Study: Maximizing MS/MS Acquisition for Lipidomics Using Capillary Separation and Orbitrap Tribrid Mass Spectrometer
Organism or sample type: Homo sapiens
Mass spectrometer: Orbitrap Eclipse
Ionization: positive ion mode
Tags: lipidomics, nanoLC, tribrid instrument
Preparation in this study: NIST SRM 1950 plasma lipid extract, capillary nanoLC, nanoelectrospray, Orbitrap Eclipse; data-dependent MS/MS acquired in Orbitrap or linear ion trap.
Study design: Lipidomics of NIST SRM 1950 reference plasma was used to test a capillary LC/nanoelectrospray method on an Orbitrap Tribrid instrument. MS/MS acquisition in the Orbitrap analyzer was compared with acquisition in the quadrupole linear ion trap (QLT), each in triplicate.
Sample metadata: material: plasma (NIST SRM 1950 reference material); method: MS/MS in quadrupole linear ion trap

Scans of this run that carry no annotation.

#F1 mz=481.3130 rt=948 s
89.035 ... 100
133.041 ... 94
283.150 ... 60
71.095 ... 50
465.400 ... 47
56.967 ... 43
85.098 ... 38
177.036 ... 34
184.022 ... 30
422.374 ... 16

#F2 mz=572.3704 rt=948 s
184.058 ... 100
185.122 ... 22
89.105 ... 4
133.066 ... 4
517.295 ... 3
555.317 ... 3
283.278 ... 3
86.019 ... 3
555.653 ... 3
104.123 ... 2

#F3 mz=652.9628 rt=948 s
552.970 ... 100
468.798 ... 54
579.211 ... 51
510.760 ... 44
525.840 ... 43
384.781 ... 42
585.040 ... 30
426.756 ... 28
597.379 ... 28
426.395 ... 27

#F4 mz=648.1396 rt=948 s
184.112 ... 100
154.048 ... 20
85.994 ... 6
126.103 ... 5
347.303 ... 4
104.095 ... 4
68.990 ... 4
346.116 ... 4
184.956 ... 3
168.055 ... 3

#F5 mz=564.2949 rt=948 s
119.050 ... 100
133.096 ... 47
184.023 ... 19
279.114 ... 17
103.997 ... 8
413.073 ... 7
123.119 ... 7
505.273 ... 6
546.495 ... 5
547.433 ... 5

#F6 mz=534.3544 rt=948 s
184.134 ... 100
516.416 ... 22
119.117 ... 19
120.063 ... 13
327.198 ... 10
475.272 ... 10
238.920 ... 8
86.080 ... 7
393.192 ... 7
133.035 ... 5

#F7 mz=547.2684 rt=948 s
119.040 ... 100
133.061 ... 17
263.098 ... 11
184.052 ... 10
531.309 ... 7
397.223 ... 3
185.020 ... 3
111.052 ... 3
120.062 ... 2
134.989 ... 2

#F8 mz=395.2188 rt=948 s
362.229 ... 100
335.291 ... 18
186.066 ... 12
195.040 ... 8
133.062 ... 8
89.045 ... 7
71.021 ... 7
85.064 ... 6
378.350 ... 6
196.133 ... 6

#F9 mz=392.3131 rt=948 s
148.940 ... 100
149.984 ... 54
81.031 ... 43
276.143 ... 24
374.252 ... 20
56.928 ... 19
221.133 ... 15
99.070 ... 13
171.142 ... 11
166.907 ... 11

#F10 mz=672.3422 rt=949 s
655.292 ... 100
150.921 ... 96
133.073 ... 80
599.293 ... 77
184.071 ... 69
543.354 ... 55
176.936 ... 42
85.082 ... 33
71.074 ... 31
169.073 ... 31

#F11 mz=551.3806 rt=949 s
493.354 ... 100
146.977 ... 52
347.360 ... 35
492.377 ... 15
86.099 ... 15
346.393 ... 8
147.961 ... 5
369.363 ... 4
87.113 ... 4
239.075 ... 4

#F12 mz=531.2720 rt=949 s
119.139 ... 100
184.086 ... 39
185.048 ... 18
133.117 ... 17
186.048 ... 12

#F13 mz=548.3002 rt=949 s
119.042 ... 100
133.056 ... 16
263.101 ... 13
531.317 ... 6
184.095 ... 3
397.257 ... 3
111.019 ... 3
411.232 ... 2
104.120 ... 2
235.113 ... 2

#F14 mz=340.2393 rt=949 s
177.141 ... 100
164.149 ... 69
284.179 ... 55
149.106 ... 37
161.080 ... 22
121.100 ... 20
283.218 ... 17
69.092 ... 16
56.937 ... 16
95.091 ... 13

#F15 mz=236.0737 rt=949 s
219.006 ... 100
140.961 ... 57
95.078 ... 49
56.992 ... 47
180.097 ... 30
104.121 ... 15
179.091 ... 12
57.936 ... 10
55.962 ... 10
105.020 ... 9

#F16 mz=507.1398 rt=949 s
184.009 ... 100
123.059 ... 54
124.037 ... 15
490.332 ... 14
412.139 ... 11
86.002 ... 3
102.102 ... 3
60.020 ... 3
381.812 ... 2

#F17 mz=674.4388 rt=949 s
184.012 ... 100
185.010 ... 20

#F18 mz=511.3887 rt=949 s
85.990 ... 100
452.345 ... 93
339.292 ... 25
162.956 ... 17
184.054 ... 17
125.015 ... 11
451.252 ... 11
181.060 ... 10
71.021 ... 9
81.087 ... 9

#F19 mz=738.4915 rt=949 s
609.335 ... 100
184.099 ... 38
483.202 ... 36
721.599 ... 26
124.952 ... 24
169.021 ... 22
291.178 ... 20
247.128 ... 18
164.989 ... 12
257.025 ... 11

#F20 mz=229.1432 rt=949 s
100.076 ... 100
69.043 ... 29
108.080 ... 25
55.023 ... 17
114.058 ... 17
88.079 ... 16
115.095 ... 14
159.006 ... 12
173.078 ... 11
56.893 ... 11

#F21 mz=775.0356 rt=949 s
541.742 ... 100
467.741 ... 92
510.101 ... 90
513.907 ... 86
578.021 ... 80
425.782 ... 77
605.038 ... 74
715.041 ... 67
667.818 ... 65
202.003 ... 51

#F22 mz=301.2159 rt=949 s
180.047 ... 100
283.229 ... 99
133.073 ... 86
194.107 ... 70
173.063 ... 64
255.034 ... 61
181.074 ... 61
109.100 ... 53
56.933 ... 47
95.117 ... 45

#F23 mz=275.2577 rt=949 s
105.038 ... 100
257.166 ... 72
197.038 ... 56
109.130 ... 41
56.964 ... 38
201.149 ... 33
149.184 ... 33
71.073 ... 33
95.119 ... 27
107.064 ... 26

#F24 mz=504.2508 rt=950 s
363.340 ... 100
332.341 ... 12
251.020 ... 10
142.046 ... 10
445.342 ... 7
289.224 ... 6
86.072 ... 6
104.088 ... 5
81.080 ... 4
95.134 ... 3

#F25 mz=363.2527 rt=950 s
251.030 ... 100
307.072 ... 38
56.949 ... 21
148.964 ... 12
89.003 ... 9
123.125 ... 6
202.121 ... 6
81.063 ... 5
95.077 ... 4
133.107 ... 3

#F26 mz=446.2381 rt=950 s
359.934 ... 100
99.008 ... 57
203.189 ... 36
358.853 ... 32
204.069 ... 27
90.992 ... 25
72.997 ... 24
148.990 ... 22
102.129 ... 21
202.104 ... 17

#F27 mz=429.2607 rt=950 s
359.030 ... 100
204.048 ... 63
203.045 ... 62
205.106 ... 44
301.070 ... 39
73.055 ... 31
272.056 ... 31
133.112 ... 30
139.139 ... 25
121.067 ... 25

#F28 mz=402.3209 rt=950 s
99.095 ... 100
225.054 ... 78
239.092 ... 50
127.096 ... 48
295.179 ... 45
221.087 ... 39
299.014 ... 18
313.079 ... 17
148.976 ... 15
167.021 ... 15

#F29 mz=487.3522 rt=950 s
346.352 ... 100
146.951 ... 15
341.394 ... 14
469.343 ... 12
315.139 ... 10
203.010 ... 9
427.260 ... 8
272.268 ... 8
316.296 ... 7
60.014 ... 6

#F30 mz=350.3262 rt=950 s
56.990 ... 100
161.162 ... 99
70.956 ... 85
151.002 ... 80
89.078 ... 63
133.017 ... 56
85.049 ... 48
171.064 ... 27
81.004 ... 20
332.342 ... 17
